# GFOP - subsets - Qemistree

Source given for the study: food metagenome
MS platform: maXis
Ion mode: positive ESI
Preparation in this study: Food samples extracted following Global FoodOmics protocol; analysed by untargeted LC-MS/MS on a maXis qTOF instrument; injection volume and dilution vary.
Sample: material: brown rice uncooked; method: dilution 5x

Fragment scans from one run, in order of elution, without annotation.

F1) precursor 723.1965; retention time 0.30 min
381.0797[100]
382.0832[16]
383.0785[10]

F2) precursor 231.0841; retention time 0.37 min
70.0663[6]
96.0801[7]
114.0562[13]
114.0924[2]
115.0592[2]
116.0704[2]
124.0755[5]
126.0906[3]
142.0866[100]
143.0895[8]
170.0810[6]
229.1557[79]

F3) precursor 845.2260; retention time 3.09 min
109.0291[7]
162.0550[54]
163.0584[7]
164.0340[18]
178.0493[4]
187.0555[4]
188.0343[100]
189.0372[11]
190.0430[4]
206.0439[36]
207.0516[7]
224.0566[6]
268.0851[3]
296.0551[4]
297.0568[3]
314.0547[4]
332.0770[23]
333.0829[7]
350.0880[24]
351.0890[4]
368.1003[5]
501.0908[7]
627.1303[3]

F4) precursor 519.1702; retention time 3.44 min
145.0278[16]
149.0602[2]
177.0549[100]
178.0586[14]
195.0689[2]
321.0965[4]
339.1062[4]

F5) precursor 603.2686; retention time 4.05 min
227.0600[12]
245.0695[39]
246.0727[4]
263.0811[67]
264.0813[11]
281.0909[4]
415.1645[100]
416.1688[17]
417.1654[3]
433.1747[6]

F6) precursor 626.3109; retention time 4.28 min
179.0491[5]
283.2053[9]
284.2053[2]
301.2172[7]
308.0912[10]
393.9666[3]
394.9728[2]
414.9755[2]
456.9923[3]
476.9974[2]
477.9891[2]
478.9910[5]
540.0018[3]
541.0090[12]
542.0095[2]
559.0240[4]
622.0281[6]
623.0329[100]
624.0329[29]

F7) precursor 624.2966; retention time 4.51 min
475.9947[2]
477.9892[4]
540.0063[10]
558.0156[4]
622.0287[100]

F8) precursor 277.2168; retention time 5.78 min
88.0758[6]
89.0793[3]
106.0852[3]
137.0592[4]
231.2505[3]
256.2645[4]
257.2663[19]
258.2678[3]
274.2748[13]
275.2780[100]

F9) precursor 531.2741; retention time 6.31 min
118.0861[4]
119.0860[100]
120.0886[11]
129.0545[2]
133.0644[16]
135.0796[8]
263.1277[9]
264.1320[2]
437.1912[4]

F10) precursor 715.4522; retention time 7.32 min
146.9827[2]
321.1433[11]
419.1829[4]
421.2325[100]
422.2357[18]
423.2361[3]

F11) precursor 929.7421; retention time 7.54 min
319.2246[66]
320.2289[14]
341.2071[12]
353.2004[6]
371.2122[2]
411.3487[3]
433.3289[2]
631.4250[13]
632.4303[5]
633.5067[100]
634.5095[41]
635.5140[8]

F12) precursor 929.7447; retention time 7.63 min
319.2245[100]
320.2289[17]
321.2298[3]
433.3294[2]
633.5073[78]
634.5114[32]
635.5158[6]

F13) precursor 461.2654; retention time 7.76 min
148.9963[30]
155.0098[6]
176.9898[4]
183.0419[6]
223.0352[6]
313.2721[42]
314.2787[11]
337.2742[15]
353.2655[9]
461.2657[100]

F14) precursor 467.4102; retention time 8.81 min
81.0721[12]
95.0867[37]
109.1007[10]
123.1162[13]
155.0114[13]
183.1724[18]
211.2080[19]
341.3018[10]
342.3165[12]
467.4109[100]

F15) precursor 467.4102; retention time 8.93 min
85.0993[12]
95.0862[26]
109.1037[11]
123.1150[14]
183.1698[12]
211.2058[22]
339.2910[16]
467.4110[100]

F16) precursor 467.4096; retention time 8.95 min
81.0717[10]
95.0875[25]
109.1012[15]
123.1168[9]
127.0151[9]
183.1744[27]
211.2061[24]
242.2817[9]
467.4119[100]

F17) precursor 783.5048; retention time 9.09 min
184.0736[100]
185.0768[5]
523.4741[33]
524.4765[12]
525.4809[3]

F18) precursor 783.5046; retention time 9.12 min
124.9999[3]
184.0739[100]
185.0766[4]
523.4731[35]
524.4764[15]
525.4739[3]

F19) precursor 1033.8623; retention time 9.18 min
411.3520[3]
423.3443[66]
424.3478[17]
425.2154[5]
425.3474[2]
433.3335[3]
633.5073[100]
634.5128[45]
635.5142[9]

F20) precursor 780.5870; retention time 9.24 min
183.1756[3]
184.0733[100]
185.0767[4]
211.2079[2]
361.2758[2]
523.4705[43]
524.4780[14]
637.5554[14]
638.5590[5]
780.5831[4]

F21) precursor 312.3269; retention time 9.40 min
88.0764[13]
312.3268[100]

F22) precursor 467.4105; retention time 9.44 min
71.0884[11]
81.0712[7]
85.1024[13]
95.0867[33]
96.0872[5]
97.1011[10]
109.1032[13]
123.1189[6]
183.1768[16]
211.2072[25]
214.2529[6]
242.2842[12]
270.3156[6]
467.4114[100]

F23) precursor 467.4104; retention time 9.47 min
71.0877[14]
81.0716[8]
85.1027[30]
95.0870[31]
96.0895[7]
97.1046[6]
109.1018[29]
123.1183[7]
183.1761[24]
211.2070[22]
214.2501[7]
242.2863[7]
464.5176[8]
467.4103[100]

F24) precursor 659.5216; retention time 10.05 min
183.1749[3]
355.2863[13]
356.2874[5]
377.2669[9]
437.3606[4]
438.3653[4]
459.3425[2]
467.4038[3]
521.4614[8]
522.4562[4]
543.4432[5]
544.4423[3]
659.5235[100]

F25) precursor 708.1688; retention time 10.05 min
184.0737[15]
225.0644[12]
226.0454[6]
286.0083[5]
287.0038[7]
301.0634[6]
355.0726[7]
356.0711[7]
357.0682[14]
358.0685[12]
359.0300[6]
359.0724[6]
361.0253[13]
383.3082[6]
439.3819[7]
493.4203[7]
563.5039[8]
564.5118[9]
705.5662[38]
706.5689[14]
708.1686[100]

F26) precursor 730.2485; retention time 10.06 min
122.0940[7]
184.0735[100]
557.5560[5]
727.4711[36]
727.9760[40]
728.4747[19]

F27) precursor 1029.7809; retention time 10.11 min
283.2648[9]
284.2674[5]
311.2936[11]
312.2972[4]
313.3042[1]
426.2364[2]
633.5054[2]
1025.7588[1]
1025.8323[3]
1026.8252[3]
1027.7638[3]
1029.7804[100]

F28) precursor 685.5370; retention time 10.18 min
184.0743[6]
308.3005[10]
383.3145[13]
463.3753[10]
519.4406[13]
541.4222[13]
685.5367[100]

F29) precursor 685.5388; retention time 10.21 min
257.2142[6]
308.2973[6]
383.3189[11]
384.3224[10]
465.3943[5]
485.3595[9]
486.3619[5]
541.4188[11]
685.5387[100]

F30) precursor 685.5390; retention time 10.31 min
127.1115[4]
383.3172[13]
384.3203[5]
405.2949[7]
406.2974[3]
463.3777[7]
464.3870[2]
485.3609[3]
486.3580[2]
519.4383[8]
520.4437[4]
521.4492[2]
541.4195[4]
685.5372[100]

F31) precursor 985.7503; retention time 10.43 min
133.0836[1]
283.2641[7]
284.2669[5]
305.9827[1]
308.2931[2]
311.2948[9]
312.2996[6]
981.6763[1]
981.8043[1]
982.6824[1]
982.8009[1]
983.7313[3]
983.8121[1]
985.7517[100]

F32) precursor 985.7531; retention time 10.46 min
283.2634[8]
284.2674[4]
305.9840[2]
308.2953[2]
309.2986[1]
311.2959[8]
312.2977[5]
313.2992[2]
926.9072[1]
927.9222[1]
981.7968[2]
982.5297[1]
982.7170[1]
982.8035[2]
983.5342[1]
983.7393[3]
985.7535[100]

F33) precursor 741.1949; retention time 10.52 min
147.0651[6]
149.0466[29]
167.0547[32]
168.0588[5]
184.0753[13]
221.0851[13]
225.0424[33]
226.0414[5]
239.0949[25]
241.0949[7]
262.2552[16]
281.0500[17]
285.0102[9]
299.0620[100]
300.0606[20]
301.0600[17]
306.2784[14]
308.2948[14]
341.0162[10]
343.0198[6]
344.9760[17]
355.0722[21]
356.0718[9]
359.0283[49]
360.0304[14]
361.0282[16]
415.0363[28]
416.0392[8]
429.0890[16]
430.0869[5]
544.5154[11]
562.5243[5]
601.5151[9]
602.5255[5]
685.5378[7]
737.4959[5]

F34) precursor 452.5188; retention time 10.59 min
187.0352[34]
452.5176[100]

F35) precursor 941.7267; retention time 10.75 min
283.2642[8]
284.2696[6]
311.2958[7]
312.2984[5]
313.3021[1]
599.5045[1]
601.5184[2]
937.7780[2]
938.7537[1]
939.7142[3]
941.7248[100]

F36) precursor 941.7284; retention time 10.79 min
283.2619[5]
284.2699[5]
311.2944[6]
312.2962[3]
313.3089[1]
601.5197[2]
937.7618[1]
938.7713[2]
939.7043[4]
941.7270[100]

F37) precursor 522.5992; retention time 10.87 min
520.5472[11]
522.5964[100]

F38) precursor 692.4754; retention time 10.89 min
184.0718[8]
311.2915[21]
312.2955[5]
689.4565[5]
689.5250[10]
692.4748[100]

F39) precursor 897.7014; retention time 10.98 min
283.2634[5]
284.2670[3]
311.2950[3]
312.2986[4]
601.5186[2]
895.6955[5]
895.7578[2]
897.7007[100]

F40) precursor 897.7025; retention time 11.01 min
283.2635[5]
284.2671[5]
311.2947[5]
312.2957[3]
417.2455[2]
475.2885[2]
533.3301[1]
591.3477[1]
599.5068[1]
765.4897[2]
823.5526[1]
894.7468[1]
895.6852[5]
897.7021[100]
